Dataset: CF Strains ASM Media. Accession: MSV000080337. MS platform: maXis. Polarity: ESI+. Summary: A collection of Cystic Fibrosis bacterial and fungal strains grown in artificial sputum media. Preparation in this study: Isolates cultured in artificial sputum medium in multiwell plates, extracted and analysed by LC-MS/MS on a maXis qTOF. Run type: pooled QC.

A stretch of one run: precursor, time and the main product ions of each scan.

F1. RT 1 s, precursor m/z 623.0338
mz = [191.955, 204.974, 224.990, 227.998, 287.948, 289.946, 309.955, 311.939, 331.959, 333.949, 353.964, 371.969, 393.972, 395.966, 413.980, 414.950, 415.977, 433.996, 455.992, 457.984, 475.994, 477.990, 478.988, 539.846, 540.008, 541.006, 558.023, 623.033]
intensity = [8, 10, 7, 8, 9, 17, 12, 8, 10, 21, 13, 8, 18, 10, 15, 8, 15, 11, 17, 11, 8, 23, 11, 7, 100, 11, 27, 76]

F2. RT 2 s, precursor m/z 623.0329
mz = [99.998, 125.996, 245.937, 289.944, 294.259, 331.953, 351.962, 369.968, 373.962, 393.971, 395.970, 412.378, 415.972, 435.330, 455.989, 457.987, 475.990, 477.902, 477.992, 478.990, 529.421, 539.789, 540.005, 541.017, 558.012, 581.010, 602.005, 623.033]
intensity = [7, 9, 12, 13, 8, 9, 12, 7, 9, 11, 6, 8, 10, 7, 32, 8, 32, 7, 26, 8, 7, 8, 100, 13, 34, 8, 8, 85]

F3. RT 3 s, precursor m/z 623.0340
mz = [105.988, 245.940, 269.944, 270.976, 289.949, 290.931, 292.922, 293.006, 309.956, 331.963, 349.982, 351.970, 371.966, 373.964, 393.973, 395.975, 411.987, 412.984, 413.983, 415.972, 455.989, 475.998, 477.989, 540.008, 550.557, 558.017, 589.304, 623.034]
intensity = [6, 5, 7, 6, 6, 5, 7, 6, 7, 8, 8, 9, 6, 6, 17, 5, 8, 7, 9, 12, 18, 12, 42, 100, 5, 30, 6, 79]

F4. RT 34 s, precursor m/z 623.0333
mz = [99.997, 103.007, 243.940, 245.937, 269.935, 289.944, 291.941, 309.952, 333.000, 351.967, 353.957, 355.825, 375.957, 391.972, 393.972, 411.988, 413.977, 414.982, 415.978, 455.991, 475.998, 477.993, 479.000, 540.007, 541.010, 558.016, 559.020, 623.031]
intensity = [9, 9, 9, 8, 9, 9, 9, 12, 8, 18, 10, 8, 9, 11, 31, 11, 29, 14, 9, 23, 27, 43, 9, 92, 18, 18, 10, 100]

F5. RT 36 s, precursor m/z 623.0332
mz = [206.972, 235.123, 251.206, 262.902, 274.939, 287.952, 291.940, 292.928, 308.008, 311.947, 331.955, 333.957, 351.956, 373.962, 391.982, 393.974, 413.980, 415.971, 416.961, 455.988, 456.062, 475.993, 477.989, 540.006, 540.090, 541.009, 558.021, 623.034]
intensity = [8, 7, 7, 6, 7, 12, 11, 8, 7, 6, 13, 8, 7, 8, 10, 11, 19, 13, 6, 12, 7, 27, 38, 100, 9, 7, 26, 66]

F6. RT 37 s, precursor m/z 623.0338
mz = [125.993, 183.967, 191.963, 269.940, 270.933, 287.945, 289.948, 309.956, 311.948, 329.965, 331.959, 332.007, 393.973, 395.964, 413.977, 415.968, 416.961, 455.988, 457.992, 475.992, 477.987, 496.000, 540.010, 541.007, 558.015, 559.007, 620.365, 623.033]
intensity = [8, 8, 11, 7, 7, 7, 15, 9, 10, 7, 9, 8, 31, 13, 20, 10, 7, 27, 8, 14, 32, 10, 100, 21, 35, 9, 8, 86]

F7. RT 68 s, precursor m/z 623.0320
mz = [125.998, 168.000, 191.003, 203.966, 248.983, 287.946, 309.956, 311.956, 329.962, 331.953, 351.967, 352.968, 354.940, 364.016, 393.972, 413.980, 415.980, 455.984, 457.987, 475.992, 477.989, 479.968, 496.003, 524.251, 540.009, 541.008, 558.014, 623.032]
intensity = [10, 8, 8, 10, 14, 9, 8, 15, 10, 17, 18, 9, 18, 8, 31, 17, 15, 16, 16, 14, 44, 9, 11, 8, 88, 12, 38, 100]

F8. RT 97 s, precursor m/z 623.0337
mz = [174.994, 245.935, 248.914, 267.941, 268.990, 331.957, 334.944, 351.961, 352.942, 353.959, 383.184, 391.976, 393.970, 407.741, 413.980, 415.975, 422.846, 455.981, 456.994, 457.986, 475.997, 477.989, 478.991, 479.995, 540.009, 541.014, 558.020, 623.032]
intensity = [9, 15, 11, 11, 11, 22, 9, 13, 13, 15, 8, 13, 28, 8, 18, 29, 7, 27, 10, 12, 25, 29, 9, 9, 100, 11, 42, 88]

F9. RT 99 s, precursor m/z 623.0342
mz = [57.007, 131.960, 168.004, 176.205, 248.980, 274.932, 288.940, 290.935, 331.954, 349.959, 351.968, 352.974, 353.987, 379.217, 393.973, 413.984, 415.972, 455.990, 457.000, 457.984, 475.998, 477.987, 510.727, 540.011, 540.063, 541.009, 558.019, 623.034]
intensity = [8, 8, 7, 7, 7, 8, 9, 9, 12, 8, 12, 8, 7, 7, 18, 9, 10, 19, 10, 10, 21, 36, 7, 69, 9, 12, 45, 100]

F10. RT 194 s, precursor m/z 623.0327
mz = [103.992, 168.006, 244.185, 246.003, 269.945, 289.943, 290.938, 301.073, 331.955, 333.954, 351.008, 354.944, 393.971, 395.964, 413.977, 415.972, 416.955, 451.955, 455.988, 475.995, 476.984, 477.992, 478.997, 540.007, 541.011, 558.021, 559.014, 623.036]
intensity = [11, 22, 14, 12, 13, 15, 12, 17, 15, 19, 14, 16, 57, 12, 35, 13, 18, 12, 29, 33, 13, 39, 18, 79, 29, 28, 13, 100]

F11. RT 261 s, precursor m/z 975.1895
mz = [78.030, 202.091, 206.869, 257.894, 287.701, 293.172, 311.075, 333.065, 333.107, 334.066, 335.062, 355.046, 355.207, 356.051, 357.044, 357.080, 357.198, 358.044, 372.300, 374.055, 487.163, 510.039, 640.055, 645.018, 665.108, 665.191, 666.132, 681.075]
intensity = [3, 5, 4, 5, 3, 4, 5, 21, 4, 13, 7, 100, 3, 27, 13, 5, 4, 3, 4, 4, 3, 3, 3, 5, 3, 4, 6, 4]

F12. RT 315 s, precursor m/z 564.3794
mz = [266.916, 295.713, 314.781, 320.962, 340.965, 341.127, 355.000, 362.898, 385.182, 404.303, 405.211, 411.377, 413.262, 426.409, 432.874, 455.809, 456.743, 467.009, 469.035, 470.724, 471.298, 473.021, 498.952, 542.031, 543.054, 544.000, 559.544, 564.379]
intensity = [56, 55, 44, 54, 81, 52, 41, 64, 49, 44, 56, 42, 64, 50, 60, 70, 39, 32, 52, 52, 39, 52, 39, 71, 55, 40, 45, 100]

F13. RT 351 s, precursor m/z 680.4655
mz = [149.019, 153.067, 317.170, 335.067, 423.115, 425.391, 427.111, 428.978, 434.662, 494.822, 514.028, 515.056, 516.812, 517.965, 529.013, 550.962, 552.881, 566.027, 567.026, 586.825, 594.046, 597.953, 599.198, 622.032, 638.984, 675.044, 678.437, 680.467]
intensity = [20, 25, 19, 31, 23, 15, 17, 21, 19, 14, 15, 21, 18, 23, 16, 14, 19, 16, 14, 17, 15, 17, 20, 20, 16, 18, 16, 100]

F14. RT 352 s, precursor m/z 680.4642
mz = [148.058, 149.007, 170.082, 181.959, 190.125, 218.890, 282.893, 335.996, 336.124, 337.132, 351.012, 352.996, 372.749, 391.438, 393.959, 398.894, 414.876, 474.791, 508.760, 527.200, 554.094, 555.990, 561.064, 622.034, 622.135, 634.370, 657.248, 680.465]
intensity = [28, 34, 28, 49, 47, 35, 30, 27, 42, 31, 28, 30, 34, 36, 42, 52, 36, 30, 28, 34, 30, 32, 40, 50, 41, 31, 30, 100]

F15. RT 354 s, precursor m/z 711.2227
mz = [208.135, 242.291, 268.099, 269.097, 315.156, 328.096, 333.113, 336.123, 336.177, 337.126, 338.131, 360.082, 395.321, 398.037, 398.092, 398.178, 399.095, 402.047, 404.035, 409.139, 416.103, 416.199, 417.103, 418.109, 439.118, 476.782, 672.214, 711.229]
intensity = [4, 4, 8, 6, 4, 4, 5, 58, 4, 36, 5, 4, 4, 4, 100, 4, 16, 5, 4, 4, 100, 4, 42, 5, 6, 4, 4, 5]

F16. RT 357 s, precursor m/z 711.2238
mz = [104.877, 114.079, 248.221, 268.099, 285.806, 289.352, 297.837, 336.122, 337.127, 342.119, 347.705, 348.116, 365.128, 389.089, 394.081, 397.938, 398.094, 398.161, 399.098, 400.092, 409.175, 416.104, 417.109, 418.100, 419.109, 420.110, 448.030, 711.228]
intensity = [5, 4, 4, 6, 4, 4, 4, 31, 16, 5, 4, 4, 4, 4, 4, 6, 73, 4, 16, 4, 5, 100, 34, 7, 4, 4, 4, 8]

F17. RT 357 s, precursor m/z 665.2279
mz = [149.019, 158.879, 198.028, 216.125, 249.118, 257.205, 306.061, 312.117, 328.106, 331.782, 336.123, 337.125, 337.152, 337.714, 342.123, 352.097, 353.103, 354.094, 356.932, 406.080, 409.187, 448.021, 451.031, 475.220, 503.987, 592.024, 623.041, 635.357]
intensity = [5, 6, 6, 7, 6, 5, 5, 5, 5, 5, 20, 10, 5, 6, 5, 100, 22, 9, 5, 5, 6, 7, 5, 6, 10, 4, 4, 4]

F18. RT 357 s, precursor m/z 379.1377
mz = [202.111, 242.121, 258.080, 267.960, 268.054, 268.097, 268.136, 269.097, 277.791, 284.863, 300.009, 301.105, 307.074, 309.089, 314.090, 319.098, 328.099, 329.779, 333.112, 333.210, 333.236, 334.124, 336.122, 337.125, 338.128, 340.133, 342.120, 343.120]
intensity = [5, 5, 7, 5, 5, 16, 5, 6, 5, 6, 6, 5, 7, 5, 11, 13, 16, 5, 22, 5, 7, 12, 100, 26, 8, 5, 23, 6]

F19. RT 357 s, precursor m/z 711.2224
mz = [115.075, 177.003, 183.079, 205.009, 240.047, 261.138, 268.102, 276.087, 278.736, 333.040, 336.054, 336.124, 337.133, 354.139, 361.075, 398.094, 398.691, 399.096, 409.955, 414.081, 416.104, 417.111, 418.112, 419.110, 420.096, 426.323, 439.122, 468.127]
intensity = [6, 9, 8, 7, 6, 6, 17, 6, 6, 6, 6, 27, 14, 6, 7, 83, 6, 23, 6, 8, 100, 29, 10, 7, 8, 7, 10, 6]

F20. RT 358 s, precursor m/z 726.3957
mz = [116.963, 151.012, 213.012, 217.099, 284.956, 336.014, 336.068, 336.124, 337.129, 338.126, 344.030, 352.089, 380.158, 405.027, 411.054, 413.262, 414.066, 433.085, 434.099, 560.720, 568.040, 579.142, 581.239, 607.014, 629.084, 666.484, 682.264, 685.461]
intensity = [9, 10, 7, 13, 8, 8, 6, 100, 25, 10, 7, 9, 7, 7, 7, 9, 8, 8, 10, 8, 7, 9, 6, 7, 8, 6, 7, 6]

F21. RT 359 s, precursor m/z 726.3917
mz = [131.005, 169.021, 190.970, 205.009, 233.158, 267.105, 288.781, 289.900, 325.383, 334.042, 336.123, 336.220, 337.124, 354.124, 390.117, 395.107, 397.038, 427.029, 433.086, 452.941, 467.912, 539.304, 546.260, 571.931, 615.783, 634.110, 643.989, 662.963]
intensity = [9, 8, 7, 10, 8, 12, 8, 9, 11, 11, 100, 7, 27, 7, 8, 7, 10, 7, 8, 9, 8, 7, 8, 7, 9, 9, 8, 10]

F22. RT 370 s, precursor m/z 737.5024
mz = [98.017, 115.039, 117.093, 159.102, 172.990, 184.077, 199.048, 200.056, 227.001, 242.923, 269.306, 291.222, 320.948, 409.292, 449.888, 517.804, 519.017, 535.167, 555.775, 583.024, 604.789, 642.291, 644.014, 645.013, 667.989, 699.018, 721.042, 737.508]
intensity = [10, 11, 9, 9, 10, 12, 14, 7, 12, 8, 10, 9, 10, 13, 10, 7, 12, 7, 10, 12, 10, 13, 24, 16, 8, 10, 7, 100]

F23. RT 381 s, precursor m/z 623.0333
mz = [99.021, 186.967, 204.982, 232.012, 267.940, 269.932, 270.978, 274.928, 288.940, 288.991, 292.944, 331.970, 336.953, 351.963, 393.967, 413.977, 455.984, 475.993, 477.989, 478.058, 478.986, 520.001, 529.343, 540.004, 540.062, 541.010, 558.015, 623.031]
intensity = [8, 10, 8, 8, 8, 10, 9, 8, 7, 7, 11, 11, 8, 10, 11, 14, 20, 25, 27, 10, 11, 12, 8, 100, 9, 8, 20, 61]

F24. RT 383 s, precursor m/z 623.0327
mz = [63.991, 110.981, 187.947, 188.017, 207.058, 245.906, 290.967, 331.026, 343.672, 349.963, 351.008, 353.956, 354.933, 393.976, 395.965, 415.969, 418.796, 435.720, 446.840, 455.989, 456.073, 463.412, 475.986, 477.989, 540.009, 558.019, 558.071, 623.032]
intensity = [10, 11, 8, 9, 8, 8, 10, 9, 9, 10, 8, 10, 8, 21, 9, 12, 9, 8, 8, 29, 8, 9, 36, 31, 81, 18, 8, 100]

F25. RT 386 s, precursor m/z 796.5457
mz = [123.113, 197.008, 264.276, 362.807, 396.029, 435.131, 460.810, 535.024, 574.730, 606.799, 618.994, 632.049, 639.025, 644.024, 651.578, 683.085, 686.080, 690.012, 707.007, 716.969, 718.044, 720.400, 737.035, 748.069, 776.370, 779.502, 794.604, 796.542]
intensity = [16, 11, 8, 7, 8, 9, 13, 8, 13, 7, 9, 7, 9, 8, 10, 15, 8, 8, 9, 16, 12, 12, 9, 9, 8, 9, 9, 100]

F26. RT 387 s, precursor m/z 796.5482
mz = [131.004, 133.058, 138.906, 143.012, 164.937, 171.014, 171.066, 183.149, 296.880, 308.099, 355.086, 359.992, 378.864, 409.219, 448.788, 475.198, 563.505, 608.926, 653.421, 659.594, 666.971, 683.106, 701.600, 706.178, 726.040, 730.321, 736.949, 796.548]
intensity = [14, 14, 12, 14, 11, 10, 10, 14, 10, 11, 11, 11, 10, 10, 12, 12, 11, 14, 10, 17, 12, 16, 11, 15, 11, 10, 10, 100]

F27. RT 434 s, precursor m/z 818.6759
mz = [102.137, 125.000, 131.004, 133.090, 177.013, 184.076, 185.080, 190.945, 204.088, 239.154, 273.129, 287.007, 330.205, 331.225, 494.330, 499.317, 502.155, 516.967, 531.183, 550.063, 620.597, 633.582, 675.615, 741.283, 757.898, 760.823, 763.425, 763.512]
intensity = [12, 7, 7, 8, 10, 100, 8, 7, 10, 8, 10, 9, 7, 8, 8, 8, 7, 8, 12, 7, 7, 7, 9, 9, 7, 8, 8, 8]

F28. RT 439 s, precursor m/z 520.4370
mz = [174.878, 209.033, 212.917, 219.861, 242.285, 243.140, 243.292, 244.291, 250.837, 255.061, 256.211, 265.927, 280.897, 301.146, 309.139, 312.037, 316.961, 336.878, 341.160, 353.231, 365.257, 425.392, 461.168, 485.283, 505.331, 517.319, 517.383, 518.405]
intensity = [6, 11, 6, 8, 100, 6, 28, 8, 6, 7, 8, 8, 6, 9, 9, 6, 7, 11, 6, 7, 8, 6, 6, 9, 6, 5, 8, 8]

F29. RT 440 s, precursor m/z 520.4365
mz = [95.087, 126.941, 139.075, 149.022, 150.806, 155.007, 172.024, 182.206, 193.055, 239.835, 241.027, 242.288, 242.861, 243.289, 244.297, 285.184, 297.072, 301.150, 301.181, 304.148, 337.017, 353.246, 369.005, 399.196, 419.033, 426.397, 517.345]
intensity = [10, 11, 8, 7, 6, 8, 7, 10, 9, 5, 8, 100, 7, 19, 5, 10, 9, 17, 6, 7, 6, 10, 6, 9, 5, 5, 9]

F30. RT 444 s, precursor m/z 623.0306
mz = [188.009, 244.936, 248.989, 268.986, 269.938, 271.938, 287.963, 309.961, 331.952, 332.938, 351.963, 352.958, 380.891, 392.000, 393.974, 394.973, 412.947, 455.989, 457.989, 461.002, 477.987, 496.005, 520.002, 540.011, 558.020, 559.024, 619.815, 623.034]
intensity = [10, 11, 11, 10, 12, 11, 12, 11, 13, 10, 10, 12, 12, 10, 20, 11, 11, 21, 11, 12, 41, 13, 10, 62, 19, 21, 10, 100]
